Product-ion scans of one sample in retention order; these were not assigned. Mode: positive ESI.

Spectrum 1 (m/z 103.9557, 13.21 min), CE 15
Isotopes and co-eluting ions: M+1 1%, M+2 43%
103.131 (100)

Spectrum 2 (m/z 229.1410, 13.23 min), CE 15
229.140 (65), 203.073 (49), 202.118 (35), 197.092 (45), 189.115 (27), 187.121 (21), 187.086 (43), 179.117 (41), 176.123 (21), 174.102 (31), 173.091 (25), 172.089 (36), 171.115 (29), 171.090 (32), 158.098 (59), 157.204 (100), 148.102 (24), 148.087 (97), 146.084 (28), 136.087 (31), 133.076 (20), 132.063 (40), 131.058 (36), 124.091 (21), 122.073 (29), 118.066 (25), 110.070 (41), 107.060 (37)

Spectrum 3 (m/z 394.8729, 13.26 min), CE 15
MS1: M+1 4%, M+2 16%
378.835 (69), 374.744 (48), 374.428 (35), 369.917 (35), 361.926 (58), 355.105 (100), 335.283 (76), 324.094 (44), 305.054 (60), 299.686 (40), 299.070 (49), 290.339 (39), 270.888 (54), 259.128 (54), 250.053 (34), 248.741 (44), 242.157 (39), 229.130 (34), 226.162 (36), 225.966 (42), 204.765 (46), 193.082 (47), 183.089 (33), 166.140 (58), 160.842 (42), 160.099 (53), 159.810 (36), 149.136 (38), 148.944 (73), 148.084 (47), 127.834 (34), 126.135 (67), 124.087 (35), 122.925 (69), 112.132 (34), 100.922 (48)

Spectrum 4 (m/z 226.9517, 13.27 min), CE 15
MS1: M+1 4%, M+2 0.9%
214.119 (43), 214.098 (40), 213.112 (26), 212.078 (21), 199.150 (26), 199.085 (36), 189.119 (93), 189.113 (65), 188.108 (48), 188.096 (30), 187.027 (51), 174.127 (19), 172.087 (21), 171.081 (21), 170.095 (27), 163.844 (30), 162.103 (22), 157.085 (47), 157.062 (66), 156.066 (30), 149.090 (30), 148.086 (100), 147.080 (34), 146.095 (51), 144.069 (19), 144.056 (19), 143.073 (30), 136.082 (25), 134.100 (16), 134.095 (62), 131.062 (56), 131.004 (22), 118.045 (21), 103.056 (18)

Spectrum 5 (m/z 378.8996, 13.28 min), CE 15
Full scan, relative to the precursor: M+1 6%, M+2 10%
298.199 (57), 262.941 (29), 254.148 (31), 215.129 (71), 207.968 (100), 200.121 (59), 184.890 (51), 174.104 (40), 151.956 (33), 142.940 (45), 124.920 (31), 121.078 (29), 108.950 (35), 106.953 (35), 106.949 (61)

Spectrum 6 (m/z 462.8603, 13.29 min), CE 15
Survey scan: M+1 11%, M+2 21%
458.331 (17), 458.229 (15), 422.510 (25), 330.168 (16), 312.904 (12), 296.144 (33), 275.170 (16), 239.302 (13), 225.010 (17), 200.933 (15), 191.070 (18), 174.937 (28), 162.957 (11), 158.967 (36), 123.943 (13), 122.926 (100), 106.951 (30), 103.075 (15)

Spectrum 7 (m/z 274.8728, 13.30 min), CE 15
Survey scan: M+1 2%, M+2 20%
249.149 (41), 247.113 (83), 234.116 (49), 232.183 (100), 212.784 (37), 201.254 (44), 201.050 (61), 201.044 (75), 197.119 (46), 186.096 (78), 177.135 (34), 174.097 (56), 173.105 (78), 165.099 (63), 162.094 (46), 160.083 (37), 151.107 (37), 129.071 (48), 124.075 (58), 121.087 (63)

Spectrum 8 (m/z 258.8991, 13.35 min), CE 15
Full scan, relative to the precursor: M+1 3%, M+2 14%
246.159 (33), 244.205 (35), 241.123 (19), 241.114 (100), 221.137 (38), 213.060 (71), 211.044 (77), 191.823 (62), 187.097 (38), 176.120 (62), 172.111 (35), 166.058 (35), 162.111 (67), 161.077 (87), 158.101 (49), 147.105 (69), 143.073 (71), 142.079 (31), 133.078 (58), 123.045 (82), 108.072 (69), 104.046 (26)

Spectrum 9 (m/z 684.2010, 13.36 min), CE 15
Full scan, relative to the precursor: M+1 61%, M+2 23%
684.193 (6), 431.089 (9), 430.090 (29), 429.087 (47), 401.979 (5), 400.984 (16), 359.030 (5), 357.066 (9), 356.074 (13), 355.071 (44), 344.018 (9), 343.023 (4), 343.014 (17), 342.016 (28), 341.017 (100), 324.988 (6), 324.981 (8), 282.053 (9), 281.052 (37), 268.999 (5), 268.000 (4), 266.997 (29), 258.903 (5), 222.084 (9), 221.089 (19), 221.084 (46), 209.013 (7), 208.032 (11), 207.033 (41), 190.914 (5), 149.047 (9), 149.043 (9), 148.067 (6), 147.066 (21), 122.925 (16), 112.896 (6)

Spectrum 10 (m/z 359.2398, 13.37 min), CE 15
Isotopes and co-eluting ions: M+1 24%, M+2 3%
359.240 (100), 347.207 (6), 344.154 (5), 328.963 (9), 318.082 (6), 317.209 (5), 287.171 (4), 277.137 (5), 276.128 (5), 272.144 (5), 271.099 (7), 260.132 (4), 250.932 (9), 241.091 (5), 238.093 (4), 236.108 (5), 232.187 (5), 216.117 (4), 215.963 (8), 203.093 (9), 181.064 (6), 162.129 (4), 137.885 (5), 125.084 (5), 124.085 (7), 107.085 (9)

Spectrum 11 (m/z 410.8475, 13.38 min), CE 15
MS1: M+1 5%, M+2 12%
396.420 (7), 385.264 (7), 378.415 (15), 374.210 (7), 372.161 (8), 371.675 (9), 371.159 (100), 342.416 (24), 333.081 (7), 330.221 (12), 301.195 (18), 296.145 (8), 290.127 (18), 276.124 (19), 270.319 (9), 257.108 (7), 241.086 (16), 230.092 (9), 217.046 (14), 216.172 (11), 196.989 (20), 189.112 (13), 170.944 (15), 167.079 (7), 158.964 (8), 140.070 (12), 133.076 (10), 125.072 (30), 124.086 (37), 122.924 (8)

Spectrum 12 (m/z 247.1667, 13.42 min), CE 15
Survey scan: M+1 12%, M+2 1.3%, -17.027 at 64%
219.076 (41), 218.114 (28), 215.064 (29), 188.092 (38), 184.987 (24), 184.908 (32), 184.074 (50), 177.039 (28), 169.978 (66), 168.909 (33), 167.861 (26), 164.099 (88), 160.883 (28), 148.090 (29), 144.924 (26), 134.094 (40), 129.876 (24), 127.886 (34), 124.940 (72), 124.908 (47), 124.089 (100), 124.083 (16), 119.016 (29), 118.954 (74), 118.921 (81), 118.068 (36), 105.961 (40)

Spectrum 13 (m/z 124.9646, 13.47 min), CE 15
100.111 (100)

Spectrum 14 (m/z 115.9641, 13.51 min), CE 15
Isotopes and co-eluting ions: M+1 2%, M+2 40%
115.963 (100)

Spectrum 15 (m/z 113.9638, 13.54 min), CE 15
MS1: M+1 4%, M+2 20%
110.566 (100), 109.985 (23), 104.120 (33), 103.462 (35), 103.187 (21), 102.773 (23), 101.397 (88)

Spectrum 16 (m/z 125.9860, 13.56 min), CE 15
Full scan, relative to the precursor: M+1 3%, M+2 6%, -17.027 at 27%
108.462 (100)

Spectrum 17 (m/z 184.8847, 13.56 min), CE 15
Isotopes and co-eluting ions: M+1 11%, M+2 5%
112.964 (59), 102.956 (44), 102.057 (49), 101.959 (100), 101.921 (49)

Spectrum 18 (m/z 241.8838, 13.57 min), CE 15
231.923 (40), 227.127 (45), 190.870 (52), 176.920 (36), 174.878 (60), 172.863 (67), 161.882 (67), 160.880 (60), 158.932 (52), 157.881 (55), 156.890 (50), 155.858 (45), 145.920 (36), 144.907 (40), 141.923 (100), 131.950 (64), 126.912 (36), 113.986 (38), 113.939 (69)

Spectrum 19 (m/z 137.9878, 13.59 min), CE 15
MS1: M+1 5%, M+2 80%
133.978 (34), 115.043 (100), 110.847 (76), 110.005 (59), 100.073 (44)

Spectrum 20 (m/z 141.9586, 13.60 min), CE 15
120.799 (100), 112.348 (29), 102.950 (44), 100.955 (40)

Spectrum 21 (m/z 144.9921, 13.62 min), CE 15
120.875 (54), 105.955 (100), 103.955 (38), 102.055 (74)

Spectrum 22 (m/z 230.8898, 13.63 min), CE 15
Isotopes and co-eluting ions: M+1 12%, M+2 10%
228.886 (24), 226.162 (29), 209.872 (22), 193.916 (26), 190.927 (24), 189.113 (26), 174.126 (17), 173.925 (28), 171.939 (29), 171.096 (31), 168.891 (17), 167.916 (22), 152.911 (20), 151.914 (33), 150.949 (25), 150.913 (27), 150.909 (14), 149.927 (22), 144.898 (43), 136.972 (16), 136.909 (25), 134.893 (47), 132.910 (19), 132.903 (100), 130.910 (44), 130.890 (36), 116.949 (20), 115.966 (17), 107.932 (33), 104.960 (20), 104.918 (23), 102.954 (16)

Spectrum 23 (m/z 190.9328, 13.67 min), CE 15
181.911 (33), 181.167 (42), 178.952 (72), 175.920 (24), 171.976 (63), 171.154 (25), 160.853 (22), 160.127 (24), 157.113 (30), 156.841 (36), 154.935 (31), 150.917 (21), 144.004 (45), 141.980 (39), 135.983 (51), 135.043 (33), 132.902 (57), 122.132 (42), 119.991 (34), 116.953 (22), 116.898 (100), 113.151 (21), 111.967 (33), 110.975 (22), 108.990 (37), 107.048 (75), 106.850 (22), 104.140 (64)

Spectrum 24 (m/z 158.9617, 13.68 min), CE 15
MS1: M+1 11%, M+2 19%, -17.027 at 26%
149.214 (100), 148.191 (82), 139.292 (39), 129.000 (33)

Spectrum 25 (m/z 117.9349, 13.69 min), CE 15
118.085 (100)

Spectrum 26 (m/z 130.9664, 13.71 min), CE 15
118.062 (100)

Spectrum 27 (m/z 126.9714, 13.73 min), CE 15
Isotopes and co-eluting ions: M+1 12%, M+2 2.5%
124.898 (9), 120.148 (100), 113.919 (17), 103.017 (10)

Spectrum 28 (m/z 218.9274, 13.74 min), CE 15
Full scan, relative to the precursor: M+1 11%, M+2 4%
180.907 (29), 175.031 (50), 160.933 (44), 159.959 (32), 142.929 (42), 139.940 (46), 136.928 (29), 133.913 (58), 133.104 (33), 129.070 (31), 125.938 (73), 118.921 (31), 116.929 (29), 114.958 (29), 109.031 (57), 109.010 (100)

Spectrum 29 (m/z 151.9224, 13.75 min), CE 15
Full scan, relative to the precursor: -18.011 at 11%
113.964 (100)

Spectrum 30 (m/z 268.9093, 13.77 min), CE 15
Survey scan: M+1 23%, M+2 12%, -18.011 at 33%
248.907 (55), 244.865 (29), 239.850 (27), 233.858 (44), 232.189 (44), 210.884 (31), 206.818 (38), 201.857 (51), 196.919 (49), 192.870 (71), 189.946 (44), 185.883 (27), 184.863 (65), 178.908 (31), 168.913 (25), 168.135 (38), 167.871 (35), 166.934 (35), 165.096 (51), 159.885 (27), 158.893 (44), 156.975 (62), 156.889 (42), 154.065 (47), 151.914 (100), 150.911 (44), 149.904 (36), 148.920 (42), 144.867 (84), 140.873 (35), 139.865 (93), 133.043 (25), 132.906 (49), 132.901 (62), 128.896 (25), 103.010 (67)

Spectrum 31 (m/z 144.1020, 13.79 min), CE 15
144.100 (56), 136.063 (54), 130.037 (87), 111.969 (100), 107.968 (45), 104.922 (49), 104.010 (72), 103.130 (59)

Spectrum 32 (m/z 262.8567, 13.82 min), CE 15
248.844 (10), 224.836 (11), 220.916 (11), 219.022 (9), 217.104 (8), 210.870 (7), 203.921 (11), 203.881 (12), 194.931 (11), 192.946 (9), 188.878 (11), 183.929 (6), 178.911 (25), 174.910 (7), 173.869 (11), 170.904 (6), 169.920 (7), 168.926 (7), 167.940 (5), 159.956 (6), 156.889 (9), 153.923 (8), 153.910 (19), 152.924 (9), 151.922 (51), 150.915 (24), 150.911 (6), 146.892 (13), 133.912 (100), 132.906 (36), 132.901 (7), 131.916 (12), 130.909 (5), 127.865 (5), 125.869 (5), 118.906 (11)

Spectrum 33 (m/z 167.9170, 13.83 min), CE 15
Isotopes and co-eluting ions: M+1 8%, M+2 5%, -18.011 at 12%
141.039 (100), 130.969 (77)

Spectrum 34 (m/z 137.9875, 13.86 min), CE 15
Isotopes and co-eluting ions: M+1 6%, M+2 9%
131.016 (41), 121.725 (54), 120.506 (49), 119.174 (37), 113.889 (37), 108.418 (37), 107.091 (100), 104.648 (34)

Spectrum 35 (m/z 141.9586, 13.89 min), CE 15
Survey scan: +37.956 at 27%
128.053 (100)

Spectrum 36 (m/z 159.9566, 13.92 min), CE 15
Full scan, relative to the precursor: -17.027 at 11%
154.151 (58), 149.909 (100), 130.843 (42), 121.938 (42), 116.974 (50), 113.963 (87), 109.125 (82)

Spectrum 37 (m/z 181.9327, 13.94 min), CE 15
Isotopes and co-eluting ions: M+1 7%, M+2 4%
180.079 (100), 120.888 (76), 113.960 (52), 102.043 (66), 100.932 (52)

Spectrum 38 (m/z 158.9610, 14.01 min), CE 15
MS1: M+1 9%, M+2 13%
145.044 (58), 134.894 (100), 116.977 (52), 112.021 (69), 100.929 (45)

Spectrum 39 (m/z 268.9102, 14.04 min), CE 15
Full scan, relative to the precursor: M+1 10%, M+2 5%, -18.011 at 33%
232.847 (17), 214.885 (12), 199.794 (19), 198.933 (10), 198.927 (27), 197.070 (22), 196.876 (25), 192.917 (26), 192.877 (16), 187.899 (17), 187.887 (15), 187.854 (11), 180.920 (27), 175.908 (12), 174.900 (19), 172.863 (26), 170.865 (20), 167.857 (11), 166.935 (72), 165.108 (11), 156.889 (49), 150.915 (52), 150.186 (22), 149.920 (14), 149.908 (46), 148.922 (50), 147.014 (17), 146.954 (11), 143.853 (14), 135.903 (27), 133.913 (29), 132.903 (100), 128.871 (13)

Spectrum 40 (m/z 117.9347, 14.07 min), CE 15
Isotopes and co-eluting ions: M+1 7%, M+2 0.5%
118.085 (100)

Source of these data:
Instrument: Waters SYNAPT G2-S
